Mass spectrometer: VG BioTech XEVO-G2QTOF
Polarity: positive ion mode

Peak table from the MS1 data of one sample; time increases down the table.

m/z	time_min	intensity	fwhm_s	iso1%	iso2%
433.236	5.98	7.6e2	1	-	-
467.248	5.98	6.0e2	1	-	-
531.212	5.99	4.9e2	2	-	-
530.308	5.99	7.7e2	1	-	-
459.310	5.99	6.0e2	2	-	-
442.299	6.00	4.9e2	2	-	-
439.284	6.00	8.9e2	2	36	-
201.164	6.00	5.7e2	4	-	-
502.274	6.00	4.9e2	1	-	-
203.177	6.00	5.5e2	1	-	-
1006.536	6.00	1.7e3	0	-	-
423.289	6.00	7.4e2	3	-	-
158.003	6.00	5.5e2	4	-	-
442.306	6.01	7.1e2	2	-	-
1044.497	6.01	5.0e2	0	-	-
312.117	6.01	5.2e2	1	-	-
318.179	6.02	4.8e2	3	-	-
1044.471	6.02	1.1e3	1	-	-
989.512	6.02	5.3e2	3	-	-
432.228	6.02	5.2e2	3	-	-
1050.581	6.03	5.1e2	1	56	32
783.362	6.03	5.0e2	2	71	-
1087.492	6.03	9.6e2	3	65	-
469.249	6.03	5.9e2	1	-	-
532.225	6.03	5.8e2	1	41	-
1034.494	6.03	4.8e2	1	-	-
431.221	6.03	1.2e3	3	-	-
546.303	6.03	6.9e2	3	-	-
301.177	6.03	6.9e2	1	-	-
1033.971	6.03	6.8e2	2	-	-
468.249	6.04	9.1e2	2	-	-
217.122	6.04	5.6e2	3	-	-
531.727	6.04	5.3e2	1	-	-
782.857	6.04	8.8e2	2	-	-
521.294	6.04	7.0e2	1	-	-
987.511	6.04	1.7e3	3	-	-
549.327	6.04	9.6e2	3	-	-
255.138	6.04	9.0e2	3	-	-
933.480	6.04	5.1e2	2	-	-
488.260	6.04	5.1e2	2	46	-
